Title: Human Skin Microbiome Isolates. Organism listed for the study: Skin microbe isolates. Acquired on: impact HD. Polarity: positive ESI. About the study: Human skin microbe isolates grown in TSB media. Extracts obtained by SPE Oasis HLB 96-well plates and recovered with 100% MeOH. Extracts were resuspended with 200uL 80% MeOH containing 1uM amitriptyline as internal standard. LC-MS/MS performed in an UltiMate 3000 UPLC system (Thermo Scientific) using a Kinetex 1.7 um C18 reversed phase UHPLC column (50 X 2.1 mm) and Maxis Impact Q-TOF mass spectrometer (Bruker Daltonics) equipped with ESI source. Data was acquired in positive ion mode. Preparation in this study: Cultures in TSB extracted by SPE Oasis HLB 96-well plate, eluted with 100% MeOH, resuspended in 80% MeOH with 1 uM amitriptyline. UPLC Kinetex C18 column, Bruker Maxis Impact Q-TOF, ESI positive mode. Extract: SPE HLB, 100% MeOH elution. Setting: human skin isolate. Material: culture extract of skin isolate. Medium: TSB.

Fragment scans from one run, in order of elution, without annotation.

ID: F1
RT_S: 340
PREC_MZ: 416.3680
peak_mz;Abundance
88.0447;62
114.0647;70
119.0597;23
123.0140;23
132.0768;709
133.0811;76
150.0883;101
246.9718;40
283.2469;30
297.2699;53
311.2838;999
312.2862;323
313.2865;38
416.3663;227
$$$$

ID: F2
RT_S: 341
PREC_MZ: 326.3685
peak_mz;Abundance
184.1865;27
186.2028;282
187.2058;42
326.3682;999
$$$$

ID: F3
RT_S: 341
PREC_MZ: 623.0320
peak_mz;Abundance
289.9326;55
329.9491;47
331.9451;106
351.9515;86
393.9638;210
413.9709;113
415.9667;115
455.9840;180
457.9790;48
475.9898;215
477.9852;359
540.0041;995
541.0063;82
558.0146;334
619.4410;60
620.4440;72
623.0309;999
$$$$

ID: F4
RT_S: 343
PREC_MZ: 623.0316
peak_mz;Abundance
269.9228;41
289.9311;66
331.9449;95
351.9512;68
393.9643;204
395.9602;45
413.9722;127
415.9645;142
455.9832;189
457.9773;69
475.9897;182
477.9850;365
478.9868;44
540.0040;945
541.0089;93
558.0146;287
620.4456;47
623.0310;999
$$$$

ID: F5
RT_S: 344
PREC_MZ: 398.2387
peak_mz;Abundance
283.2506;28
287.1273;29
315.1442;31
340.3471;56
396.2286;29
398.2384;999
$$$$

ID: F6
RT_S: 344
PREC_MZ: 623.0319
peak_mz;Abundance
289.9302;69
291.9258;46
331.9439;112
351.9508;76
353.9464;55
393.9643;214
413.9705;164
415.9657;125
455.9840;186
457.9773;64
475.9893;215
477.9854;377
540.0037;999
541.0059;100
558.0145;320
619.4425;52
620.4439;63
623.0319;985
$$$$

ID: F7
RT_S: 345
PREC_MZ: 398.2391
peak_mz;Abundance
98.9535;58
283.2492;82
297.2660;60
398.2400;999
$$$$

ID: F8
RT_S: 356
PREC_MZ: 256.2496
peak_mz;Abundance
88.0447;130
95.0553;47
97.0718;50
102.0630;111
229.0454;38
256.2499;999
$$$$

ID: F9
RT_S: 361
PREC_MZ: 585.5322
peak_mz;Abundance
304.2508;999
305.2493;311
437.1923;127
438.1971;59
493.2655;60
558.0106;203
583.3868;87
583.8929;97
$$$$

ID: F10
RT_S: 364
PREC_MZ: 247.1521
peak_mz;Abundance
83.0292;99
98.0332;65
103.0244;75
107.0359;64
120.0550;62
124.0609;999
125.0655;50
148.0642;180
154.0506;264
165.0915;90
189.0929;54
$$$$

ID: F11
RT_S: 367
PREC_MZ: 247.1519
peak_mz;Abundance
120.0541;233
124.0611;999
125.0651;58
148.0634;294
154.0515;236
165.0910;195
172.0876;61
174.1016;52
$$$$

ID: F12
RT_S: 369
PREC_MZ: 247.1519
peak_mz;Abundance
83.0316;54
105.0432;68
107.0304;83
108.0382;79
120.0554;150
124.0608;999
125.0638;52
148.0653;410
154.0511;125
165.0931;150
$$$$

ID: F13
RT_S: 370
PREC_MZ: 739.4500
peak_mz;Abundance
198.9557;740
200.9330;37
216.9695;147
287.1865;67
423.1820;39
475.2358;95
497.2310;70
498.2318;53
565.5210;38
601.5211;50
603.5339;62
644.0129;129
645.0078;58
739.4494;999
$$$$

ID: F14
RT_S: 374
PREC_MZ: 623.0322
peak_mz;Abundance
269.9243;52
289.9320;55
290.9150;45
291.9270;44
331.9444;104
351.9517;92
353.9459;43
393.9632;218
413.9715;155
415.9675;149
455.9840;219
457.9792;71
475.9898;198
477.9854;389
540.0042;999
541.0059;94
558.0157;299
623.0317;925
$$$$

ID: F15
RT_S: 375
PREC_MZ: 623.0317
peak_mz;Abundance
125.9658;40
289.9309;62
291.9272;41
331.9440;98
351.9510;90
353.9469;47
393.9634;207
413.9710;150
415.9658;139
455.9828;189
457.9788;60
475.9897;209
477.9856;381
478.9822;47
540.0044;999
541.0067;99
558.0138;304
623.0315;858
$$$$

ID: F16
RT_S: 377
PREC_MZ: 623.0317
peak_mz;Abundance
289.9310;42
290.9131;47
291.9268;43
331.9445;123
351.9509;86
353.9465;42
393.9633;206
413.9704;144
415.9664;138
455.9829;175
457.9803;57
475.9898;205
477.9844;357
478.9861;41
540.0038;979
541.0067;102
558.0142;333
623.0322;999
$$$$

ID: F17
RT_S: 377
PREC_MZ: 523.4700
peak_mz;Abundance
69.0369;69
71.0530;80
81.0388;58
83.0532;75
85.0707;90
95.0558;341
96.0611;80
97.0745;50
109.0745;179
123.0932;133
137.1057;97
283.2491;57
521.2731;47
523.4693;999
$$$$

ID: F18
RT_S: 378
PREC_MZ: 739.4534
peak_mz;Abundance
194.9839;79
198.9561;699
216.9650;76
263.2242;31
287.1830;59
288.1885;30
423.1890;52
475.2386;73
497.2227;73
565.5220;27
599.5073;35
601.5161;35
603.5417;60
644.0041;53
736.5016;27
737.4377;36
737.4888;46
739.4503;999
$$$$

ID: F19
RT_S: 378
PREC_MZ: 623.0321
peak_mz;Abundance
269.9230;46
289.9320;64
331.9435;126
351.9507;76
353.9479;60
373.9555;50
393.9637;234
413.9706;161
415.9659;161
455.9842;232
457.9778;77
475.9883;216
477.9844;400
478.9853;48
540.0034;999
541.0073;94
558.0146;323
623.0320;990
$$$$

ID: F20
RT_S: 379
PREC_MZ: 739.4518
peak_mz;Abundance
194.9845;66
198.9552;562
199.9623;78
216.9645;90
287.1818;30
341.2610;35
381.2910;999
382.2950;312
423.1737;36
475.2406;61
497.2185;49
599.5051;73
601.5201;45
603.5370;65
644.0020;47
665.4128;39
737.4347;30
739.4506;796
$$$$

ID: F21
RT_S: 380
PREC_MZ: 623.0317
peak_mz;Abundance
289.9306;64
291.9284;42
329.9483;45
331.9445;124
351.9519;87
353.9473;49
393.9626;218
395.9591;41
413.9707;138
415.9667;118
455.9831;194
457.9771;59
475.9904;224
477.9848;367
540.0035;999
541.0051;92
558.0151;320
623.0316;891
$$$$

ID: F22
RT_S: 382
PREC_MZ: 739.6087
peak_mz;Abundance
198.9557;103
381.2904;999
382.2931;244
383.2990;38
$$$$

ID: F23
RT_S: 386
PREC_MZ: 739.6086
peak_mz;Abundance
194.9854;227
198.9558;999
216.9701;211
287.1851;75
381.2902;440
382.2926;71
423.1852;92
475.2456;175
497.2224;110
498.2210;78
565.5158;70
599.5051;70
601.5146;79
603.5354;123
644.0101;121
665.4135;60
736.4951;72
737.4365;63
$$$$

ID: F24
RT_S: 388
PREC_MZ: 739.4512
peak_mz;Abundance
194.9838;90
198.9556;863
216.9702;62
287.1854;83
381.2879;55
382.2959;53
401.2015;32
423.1930;55
475.2395;99
497.2133;45
498.2187;43
566.5234;35
599.4985;47
603.5317;38
721.4446;42
736.4174;34
737.4387;58
739.4542;999
$$$$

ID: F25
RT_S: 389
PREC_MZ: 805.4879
peak_mz;Abundance
264.9962;30
266.0278;37
283.0074;999
284.0092;74
285.0125;43
301.0169;31
401.1995;22
523.4699;168
524.4718;77
525.4780;26
545.4532;32
739.4516;70
740.4648;24
805.4867;179
$$$$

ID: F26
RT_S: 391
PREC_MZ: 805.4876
peak_mz;Abundance
184.0531;28
198.9558;30
203.0358;24
264.9940;36
266.0292;26
283.0068;999
284.0103;72
285.0131;27
523.4702;206
524.4769;76
525.4776;28
545.4447;25
739.4540;70
740.4615;34
805.4895;149
$$$$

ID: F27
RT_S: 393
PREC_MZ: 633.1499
peak_mz;Abundance
194.9815;16
223.0455;33
224.0468;19
225.0315;22
266.9870;11
282.0383;11
284.9960;9
299.0522;26
301.0451;27
302.0531;12
355.0621;34
356.0659;18
357.0572;50
358.0647;23
359.0591;9
360.0200;10
371.0932;9
633.1497;999
$$$$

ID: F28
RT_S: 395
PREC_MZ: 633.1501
peak_mz;Abundance
73.0140;15
223.0452;20
224.0442;8
225.0285;22
283.0349;8
284.9952;21
285.9954;10
286.9974;22
299.0495;28
300.0515;12
301.0471;23
355.0581;25
356.0582;19
357.0623;45
358.0645;25
359.0601;9
361.0153;11
633.1508;999
$$$$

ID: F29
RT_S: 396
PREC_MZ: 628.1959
peak_mz;Abundance
73.0140;126
91.0280;123
223.0476;536
224.0464;126
225.0278;339
266.9861;139
281.0392;189
284.9973;488
285.9989;128
297.0701;113
299.0500;511
300.0509;160
355.0615;999
356.0618;278
357.0600;298
359.0194;204
371.0918;253
625.0405;176
$$$$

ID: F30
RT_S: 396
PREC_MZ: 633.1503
peak_mz;Abundance
73.0138;27
207.0128;15
224.0499;15
225.0306;16
285.0023;22
286.9959;44
299.0500;41
300.0505;20
301.0522;17
303.0058;17
305.0053;15
355.0621;34
356.0625;18
357.0609;58
360.0270;15
631.4104;15
631.5026;15
633.1513;999
$$$$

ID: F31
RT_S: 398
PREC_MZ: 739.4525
peak_mz;Abundance
194.9843;87
198.9565;877
199.9612;28
216.9684;88
265.2357;30
287.1865;51
299.2464;35
437.1692;33
475.2448;76
476.2383;53
497.2249;62
498.2243;32
601.5157;31
603.5349;107
644.0118;33
737.4533;53
739.4525;999
$$$$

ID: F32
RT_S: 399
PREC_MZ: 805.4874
peak_mz;Abundance
97.0716;34
198.9575;61
264.9847;27
266.0303;47
283.0072;999
284.0110;90
285.0102;30
301.0181;27
401.1993;55
437.1875;55
523.4709;251
524.4726;79
525.4722;25
545.4551;37
551.5020;35
563.4957;28
739.4468;63
805.4821;191
$$$$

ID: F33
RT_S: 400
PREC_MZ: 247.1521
peak_mz;Abundance
83.0301;36
107.0322;121
120.0545;122
121.0512;27
124.0608;999
125.0672;80
148.0640;215
153.0426;37
154.0504;65
165.0922;68
$$$$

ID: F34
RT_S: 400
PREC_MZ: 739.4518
peak_mz;Abundance
194.9819;140
198.9563;635
216.9671;65
287.1839;44
341.2675;32
381.2884;30
423.1812;54
437.1897;29
475.2386;99
497.2199;59
565.5168;58
601.5208;47
603.5330;65
644.0146;31
737.4559;51
739.4509;999
$$$$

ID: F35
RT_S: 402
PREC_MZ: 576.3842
peak_mz;Abundance
177.0901;43
574.4824;43
576.3837;999
$$$$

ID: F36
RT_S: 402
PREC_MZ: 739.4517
peak_mz;Abundance
176.9737;43
194.9865;147
198.9560;754
199.9588;56
216.9682;141
287.1828;119
299.2457;34
341.2620;38
423.1756;33
475.2402;108
497.2212;83
566.5137;35
601.5388;48
603.5313;113
644.0040;55
737.3312;36
737.4349;75
739.4547;999
$$$$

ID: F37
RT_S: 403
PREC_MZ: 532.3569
peak_mz;Abundance
181.0620;40
417.2505;49
495.2938;281
496.3007;36
529.2563;43
529.4135;57
530.3318;58
532.3553;999
$$$$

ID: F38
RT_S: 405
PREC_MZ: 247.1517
peak_mz;Abundance
70.0305;22
83.0295;40
98.0300;30
107.0307;42
120.0550;49
124.0615;999
125.0633;59
148.0643;141
149.0673;33
154.0526;59
165.0920;121
189.0918;22
$$$$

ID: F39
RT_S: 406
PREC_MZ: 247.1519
peak_mz;Abundance
83.0291;59
107.0347;53
120.0535;45
124.0612;999
125.0633;58
148.0630;285
149.0679;45
154.0553;95
165.0926;120
230.0849;22
$$$$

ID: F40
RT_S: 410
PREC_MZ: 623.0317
peak_mz;Abundance
289.9318;61
331.9434;96
351.9510;73
393.9638;191
413.9701;125
415.9673;104
455.9823;159
457.9790;51
475.9904;176
477.9857;332
540.0040;959
541.0041;93
558.0151;289
623.0324;999
$$$$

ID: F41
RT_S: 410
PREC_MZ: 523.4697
peak_mz;Abundance
69.0356;73
81.0386;100
85.0710;71
95.0551;281
97.0734;85
109.0712;138
110.0802;59
111.0894;56
123.0924;121
137.1105;116
151.1240;94
225.2029;73
481.2809;51
523.4697;999
$$$$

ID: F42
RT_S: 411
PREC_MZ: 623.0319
peak_mz;Abundance
289.9318;60
331.9447;113
351.9522;70
393.9640;213
413.9708;136
415.9668;138
455.9831;196
457.9791;61
475.9890;189
477.9861;349
478.9827;52
540.0038;983
541.0042;93
558.0156;337
623.0314;999
$$$$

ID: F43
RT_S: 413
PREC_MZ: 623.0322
peak_mz;Abundance
269.9241;47
287.9356;56
289.9312;73
331.9441;117
351.9518;95
353.9465;58
373.9557;46
393.9636;233
413.9715;162
415.9674;158
455.9820;212
457.9797;60
475.9902;223
477.9865;402
540.0043;999
541.0071;91
558.0153;342
623.0319;904
$$$$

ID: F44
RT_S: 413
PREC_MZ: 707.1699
peak_mz;Abundance
194.9840;468
195.9889;23
223.0454;25
299.0605;23
299.2460;23
301.0526;28
355.0604;47
356.0623;31
357.0598;54
358.0616;21
359.0197;23
361.0179;39
509.4533;41
510.4538;37
537.4859;129
538.4908;37
704.4572;44
707.1693;999
$$$$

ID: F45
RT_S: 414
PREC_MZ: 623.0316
peak_mz;Abundance
125.9664;45
289.9319;54
291.9261;40
331.9444;114
351.9503;81
353.9471;46
373.9577;50
393.9634;213
413.9709;144
415.9666;128
455.9829;166
457.9792;58
475.9904;228
477.9854;363
540.0043;999
541.0077;91
558.0157;299
623.0312;901
$$$$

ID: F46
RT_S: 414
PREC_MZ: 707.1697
peak_mz;Abundance
95.0560;23
194.9843;294
195.9877;32
223.0455;25
284.9980;18
299.0478;20
300.0538;21
355.0612;55
356.0622;28
357.0593;56
359.0195;26
361.0171;20
509.4552;28
510.4531;46
537.4861;64
538.4864;26
704.4519;42
707.1710;999
$$$$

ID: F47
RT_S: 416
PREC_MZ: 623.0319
peak_mz;Abundance
125.9660;38
269.9241;50
289.9309;69
331.9435;92
351.9507;91
353.9465;48
373.9563;39
393.9637;234
413.9707;132
415.9657;112
455.9832;182
457.9797;51
475.9901;217
477.9854;378
540.0037;999
541.0065;103
558.0156;288
623.0315;889
$$$$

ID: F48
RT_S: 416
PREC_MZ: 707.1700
peak_mz;Abundance
194.9840;402
195.9861;36
196.9883;18
223.0469;28
284.9968;28
299.0507;37
301.0464;19
355.0628;56
356.0632;35
357.0576;61
360.0227;24
361.0179;28
509.4586;42
510.4561;50
537.4866;81
538.4893;19
704.4520;38
707.1705;999
$$$$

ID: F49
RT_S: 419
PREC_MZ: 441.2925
peak_mz;Abundance
165.0291;51
183.1261;52
197.0620;60
315.1439;53
438.1920;112
439.1885;55
441.2916;999
$$$$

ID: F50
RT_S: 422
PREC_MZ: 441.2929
peak_mz;Abundance
70.0327;45
184.8702;50
315.1458;194
316.1499;52
439.1948;105
441.2921;999
$$$$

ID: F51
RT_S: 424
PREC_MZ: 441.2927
peak_mz;Abundance
173.0025;72
183.1307;63
315.1432;114
439.1814;46
441.2916;999
$$$$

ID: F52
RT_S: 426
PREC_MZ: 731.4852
peak_mz;Abundance
109.0748;24
137.1035;22
176.9751;27
194.9840;999
195.9898;29
475.2385;23
535.4697;29
536.4734;21
537.4861;132
538.4905;53
559.4706;30
686.4368;52
687.4452;163
688.4495;25
728.4647;27
729.4686;36
731.4836;160
$$$$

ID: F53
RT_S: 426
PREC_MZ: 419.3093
peak_mz;Abundance
85.0698;67
114.1003;81
149.0000;999
150.0064;106
167.0165;47
184.8674;84
321.1317;132
$$$$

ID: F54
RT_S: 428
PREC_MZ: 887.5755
peak_mz;Abundance
194.9855;90
198.9541;11
227.1877;6
284.7995;8
509.4540;12
523.4719;30
645.3467;22
685.4360;7
717.4700;37
718.4728;15
719.4786;9
725.4357;16
739.4444;19
887.5751;999
$$$$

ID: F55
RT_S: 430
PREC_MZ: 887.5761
peak_mz;Abundance
194.9835;164
523.4714;39
524.4742;21
717.4735;69
718.4690;29
725.4434;49
726.4404;17
740.4529;17
887.5760;999
$$$$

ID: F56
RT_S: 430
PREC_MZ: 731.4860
peak_mz;Abundance
176.9749;22
194.9845;999
195.9884;54
535.4778;24
537.4852;158
538.4885;43
559.4654;30
560.4718;31
686.4382;45
687.4459;199
688.4517;52
729.4717;24
731.4887;115
$$$$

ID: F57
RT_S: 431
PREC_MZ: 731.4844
peak_mz;Abundance
95.0569;22
176.9727;26
194.9840;999
195.9884;36
535.4717;32
537.4833;150
538.4902;49
539.4896;25
559.4680;25
686.4425;57
687.4417;201
688.4460;33
729.4796;21
731.4807;115
$$$$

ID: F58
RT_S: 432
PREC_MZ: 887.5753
peak_mz;Abundance
162.8861;11
194.9839;172
198.9571;22
284.8069;15
299.2401;18
523.4703;36
717.4681;60
718.4714;35
725.4353;40
739.4401;20
887.5723;999
$$$$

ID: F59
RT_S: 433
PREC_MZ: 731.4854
peak_mz;Abundance
176.9713;32
194.9840;999
195.9882;25
535.4706;30
537.4860;99
538.4882;48
557.4542;22
559.4654;29
577.4833;24
686.4365;28
687.4446;214
688.4490;37
729.4661;38
731.4813;129
$$$$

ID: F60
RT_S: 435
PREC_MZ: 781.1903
peak_mz;Abundance
167.0379;32
223.0462;50
284.9975;31
299.0512;101
300.0508;54
301.0491;62
355.0611;137
356.0630;123
357.0590;114
358.0605;33
359.0208;72
360.0205;35
361.0191;56
371.0931;40
372.0957;33
373.0889;68
725.4385;37
781.1902;999
$$$$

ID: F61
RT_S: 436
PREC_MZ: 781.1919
peak_mz;Abundance
149.0217;36
223.0489;49
225.0270;44
284.9979;55
299.0514;83
300.0515;42
301.0461;36
355.0614;144
356.0627;81
357.0600;136
359.0224;40
360.0253;33
361.0182;51
371.0926;44
372.0958;37
373.0913;41
431.0860;32
781.1905;999
$$$$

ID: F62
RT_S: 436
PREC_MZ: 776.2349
peak_mz;Abundance
167.0339;111
223.0485;321
225.0277;163
281.0385;106
284.9989;320
299.0504;485
300.0508;118
355.0620;999
356.0627;390
357.0594;159
359.0209;389
360.0200;150
361.0165;82
371.0930;328
372.0919;118
373.0789;99
429.0836;241
603.5330;103
$$$$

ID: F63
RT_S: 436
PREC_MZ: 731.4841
peak_mz;Abundance
194.9839;999
195.9883;28
535.4737;26
537.4886;152
538.4895;64
557.4494;35
559.4708;46
686.4424;84
687.4438;330
688.4501;59
729.4647;44
731.4890;113
$$$$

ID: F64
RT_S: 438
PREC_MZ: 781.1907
peak_mz;Abundance
223.0468;69
224.0477;49
225.0418;35
284.9975;46
299.0515;101
300.0490;50
301.0485;59
355.0598;134
356.0606;111
357.0619;132
358.0634;47
359.0221;55
360.0241;46
361.0180;40
371.0921;44
430.0859;39
431.0808;54
781.1891;999
$$$$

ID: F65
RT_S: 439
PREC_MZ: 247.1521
peak_mz;Abundance
83.0288;31
103.0268;29
107.0312;42
120.0532;39
124.0609;999
125.0655;23
148.0630;209
154.0520;35
165.0908;111
$$$$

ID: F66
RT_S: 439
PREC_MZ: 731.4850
peak_mz;Abundance
176.9701;25
194.9842;999
195.9856;33
196.9915;24
535.4694;55
537.4849;125
538.4921;33
539.4903;21
559.4662;35
686.4387;76
687.4427;366
688.4514;62
729.4732;42
731.4860;122
$$$$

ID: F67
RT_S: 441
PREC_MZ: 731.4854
peak_mz;Abundance
194.9838;999
195.9884;52
535.4694;45
537.4879;124
538.4844;77
539.4888;31
559.4713;30
686.4426;81
687.4444;269
688.4467;55
731.4850;103
$$$$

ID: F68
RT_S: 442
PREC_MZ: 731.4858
peak_mz;Abundance
176.9721;21
194.9841;999
535.4630;26
537.4874;135
538.4868;58
559.4697;28
686.4445;88
687.4434;257
688.4454;42
729.4753;25
731.4828;70
$$$$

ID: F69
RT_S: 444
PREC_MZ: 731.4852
peak_mz;Abundance
109.0720;20
176.9716;24
194.9841;999
195.9876;35
196.9879;24
415.2141;22
475.2490;30
535.4686;57
537.4865;157
538.4869;51
559.4726;38
686.4346;87
687.4417;349
688.4442;61
729.4689;38
731.4849;112
$$$$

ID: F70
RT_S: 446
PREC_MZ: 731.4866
peak_mz;Abundance
176.9718;32
194.9840;999
195.9883;36
535.4680;47
536.4680;27
537.4849;114
538.4911;62
559.4705;33
686.4366;77
687.4431;281
688.4517;49
729.4662;41
731.4816;99
$$$$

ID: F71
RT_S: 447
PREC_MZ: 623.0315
peak_mz;Abundance
287.9362;44
289.9327;85
329.9488;49
331.9431;119
351.9517;76
353.9473;61
393.9639;237
395.9601;44
413.9719;126
415.9669;134
455.9823;209
457.9765;53
475.9900;229
477.9865;401
540.0040;999
541.0073;105
558.0157;315
623.0314;957
$$$$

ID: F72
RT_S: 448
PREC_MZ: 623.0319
peak_mz;Abundance
269.9258;41
289.9309;92
331.9434;109
351.9520;85
353.9457;48
373.9576;44
393.9635;209
413.9723;130
415.9660;147
455.9836;160
457.9803;63
475.9901;223
477.9855;399
540.0039;999
541.0063;99
558.0145;332
559.0199;42
623.0317;979
$$$$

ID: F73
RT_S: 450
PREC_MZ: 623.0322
peak_mz;Abundance
289.9312;67
291.9269;40
331.9433;119
333.9431;45
351.9529;81
353.9463;50
393.9642;215
395.9596;64
413.9703;165
415.9667;135
455.9825;191
457.9783;58
475.9891;225
477.9861;372
540.0039;999
541.0060;100
558.0159;309
623.0316;870
$$$$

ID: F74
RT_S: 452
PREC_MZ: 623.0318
peak_mz;Abundance
269.9243;50
289.9313;58
290.9153;50
291.9278;44
331.9438;137
351.9513;97
353.9487;47
393.9649;256
413.9714;145
415.9659;152
455.9825;221
457.9798;63
475.9896;225
477.9854;379
540.0034;999
541.0070;99
558.0157;321
623.0320;982
$$$$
